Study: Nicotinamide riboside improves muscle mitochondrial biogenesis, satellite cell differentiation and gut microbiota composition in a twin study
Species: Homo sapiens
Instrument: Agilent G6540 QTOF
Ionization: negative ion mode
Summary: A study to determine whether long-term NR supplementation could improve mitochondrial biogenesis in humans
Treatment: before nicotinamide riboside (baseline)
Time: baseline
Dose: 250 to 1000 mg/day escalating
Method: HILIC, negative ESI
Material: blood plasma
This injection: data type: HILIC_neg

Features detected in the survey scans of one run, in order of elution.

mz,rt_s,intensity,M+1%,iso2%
619.006,253,9.7e2,-,-
674.998,253,8.8e2,-,-
719.011,253,8.7e2,-,-
600.994,253,8.3e2,-,-
625.003,253,8.2e2,-,-
447.001,253,8.1e2,-,-
259.000,254,1.0e3,-,-
492.999,254,9.8e2,-,-
400.990,254,8.3e2,-,-
644.999,254,8.2e2,-,-
376.992,255,1.0e3,-,-
701.000,255,8.7e2,-,-
242.990,255,8.0e2,-,-
618.997,255,1.0e3,-,-
571.002,255,8.2e2,-,-
446.993,255,8.1e2,-,-
462.994,255,7.6e2,-,-
373.000,256,9.3e2,-,-
494.993,256,8.5e2,-,-
280.986,256,1.0e3,-,-
536.992,256,9.4e2,-,-
610.995,256,8.8e2,-,-
560.996,256,8.1e2,-,-
771.011,256,7.7e2,-,-
384.994,257,1.1e3,-,-
434.994,257,9.8e2,-,-
594.993,257,8.9e2,-,-
262.993,257,8.7e2,-,-
440.990,258,9.0e2,-,-
578.999,258,8.3e2,-,-
830.994,258,8.3e2,-,-
871.009,258,8.0e2,-,-
682.999,258,7.8e2,-,-
671.001,258,7.7e2,-,-
356.994,258,9.8e2,-,-
556.998,258,9.8e2,-,-
634.996,258,8.9e2,-,-
546.998,259,1.0e3,-,-
695.001,259,9.1e2,-,-
608.996,259,9.0e2,-,-
414.999,259,7.9e2,-,-
356.998,259,1.2e3,-,-
654.999,259,9.5e2,-,-
752.994,259,8.5e2,-,-
540.998,259,8.3e2,-,-
865.008,259,7.9e2,-,-
590.999,260,9.3e2,-,-
614.997,260,8.3e2,-,-
859.002,260,8.1e2,-,-
474.984,260,7.7e2,-,-
430.995,261,1.2e3,-,-
735.008,261,9.4e2,-,-
378.992,261,9.1e2,-,-
412.996,261,8.7e2,-,-
678.996,261,8.5e2,-,-
118.993,261,9.9e2,-,-
620.994,261,8.2e2,-,-
602.992,261,8.1e2,-,-
366.998,261,8.0e2,-,-
749.001,261,7.7e2,-,-
400.995,262,1.1e3,-,-
488.993,262,1.1e3,-,-
470.993,262,1.1e3,-,-
486.994,262,1.0e3,-,-
631.000,262,9.0e2,-,-
266.991,262,7.9e2,-,-
417.001,262,9.6e2,-,-
388.994,262,9.5e2,-,-
302.988,262,9.2e2,-,-
534.996,262,8.9e2,-,-
368.989,262,8.6e2,-,-
811.010,262,8.5e2,-,-
760.997,262,7.7e2,-,-
318.987,263,1.0e3,-,-
474.996,263,1.0e3,-,-
372.992,263,9.6e2,-,-
352.992,263,8.9e2,-,-
879.000,263,7.9e2,-,-
843.000,263,7.7e2,-,-
284.998,264,8.1e2,-,-
711.004,264,8.1e2,-,-
785.001,264,8.0e2,-,-
450.998,264,1.1e3,-,-
773.000,264,9.7e2,-,-
693.005,264,8.9e2,-,-
737.003,264,8.3e2,-,-
479.000,264,8.1e2,-,-
314.990,265,1.2e3,-,-
424.991,265,1.1e3,-,-
516.997,265,9.3e2,-,-
458.997,265,9.2e2,-,-
803.010,265,8.8e2,-,-
697.001,265,8.5e2,-,-
779.004,265,7.7e2,-,-
588.999,265,7.7e2,-,-
605.001,266,1.0e3,-,-
622.995,266,1.0e3,-,-
544.985,266,9.8e2,-,-
322.993,266,9.6e2,-,-
562.995,266,9.5e2,-,-
280.986,266,9.2e2,-,-
416.998,266,8.9e2,-,-
794.999,266,8.8e2,-,-
713.006,266,8.5e2,-,-
537.003,266,8.5e2,-,-
603.003,266,8.5e2,-,-
649.007,266,8.4e2,-,-
543.003,266,8.4e2,-,-
725.008,266,8.2e2,-,-
636.999,266,8.2e2,-,-
400.996,266,8.1e2,-,-
699.002,266,1.0e3,-,-
454.998,266,9.5e2,-,-
851.014,266,8.6e2,-,-
673.000,266,8.6e2,-,-
659.002,266,8.5e2,-,-
332.998,266,8.3e2,-,-
680.994,266,8.0e2,-,-
581.001,267,1.1e3,-,-
513.002,267,1.0e3,-,-
318.985,267,9.6e2,-,-
540.991,267,9.6e2,-,-
346.996,267,9.3e2,-,-
354.985,267,8.7e2,-,-
264.009,267,7.8e2,-,-
754.992,267,7.8e2,-,-
669.009,267,7.7e2,-,-
480.995,267,1.1e3,-,-
341.000,267,9.0e2,-,-
399.002,267,8.8e2,-,-
817.004,267,8.4e2,-,-
627.003,267,8.3e2,-,-
501.000,267,8.2e2,-,-
410.991,267,7.9e2,-,-
302.993,268,9.5e2,-,-
701.005,268,9.0e2,-,-
496.999,268,8.9e2,-,-
655.000,268,8.7e2,36,-
570.998,268,8.6e2,-,-
378.997,268,7.7e2,-,-
364.988,268,7.7e2,-,-
436.991,269,9.9e2,-,-
386.994,269,9.6e2,-,-
240.992,269,8.4e2,-,-
388.999,269,8.4e2,-,-
597.001,269,8.2e2,-,-
692.995,269,7.7e2,-,-
420.998,269,1.1e3,-,-
374.993,269,1.1e3,-,-
422.995,269,1.0e3,-,-
390.997,269,9.8e2,-,-
226.996,269,9.7e2,-,-
536.996,269,9.1e2,-,-
306.998,269,8.7e2,-,-
134.865,269,8.6e2,-,-
476.985,269,8.5e2,-,-
526.997,269,7.7e2,-,-
645.005,270,8.8e2,-,-
434.991,270,7.9e2,-,-
452.995,270,1.1e3,-,-
374.989,270,9.5e2,-,-
464.997,270,9.4e2,-,-
262.994,270,8.8e2,-,-
575.000,270,8.6e2,-,-
310.993,270,8.4e2,-,-
512.995,270,8.1e2,-,-
372.990,270,7.9e2,-,-
432.997,271,9.3e2,-,-
336.992,271,9.3e2,-,-
440.998,271,8.8e2,-,-
394.987,271,8.3e2,-,-
466.994,271,7.9e2,-,-
532.999,272,1.1e3,-,-
230.988,272,1.1e3,-,-
490.996,272,1.1e3,-,-
623.003,272,9.1e2,-,-
384.997,272,8.5e2,-,-
460.995,272,7.9e2,-,-
599.003,272,7.9e2,-,-
418.993,272,7.7e2,-,-
791.004,272,9.9e2,-,-
569.000,272,9.5e2,-,-
344.989,272,9.4e2,-,-
473.002,272,9.1e2,-,-
437.000,272,9.0e2,-,-
482.997,272,8.9e2,-,-
454.995,272,8.4e2,-,-
551.000,272,8.0e2,-,-
729.001,273,1.0e3,-,-
350.989,273,9.9e2,-,-
694.981,273,9.5e2,-,-
646.996,273,8.6e2,-,-
637.006,273,8.3e2,-,-
338.991,273,8.3e2,-,-
423.000,273,1.2e3,-,-
442.994,273,9.9e2,-,-
458.988,273,9.4e2,-,-
1030.816,275,8.6e2,-,-
758.867,278,8.7e2,-,-
1540.709,279,8.0e2,-,-
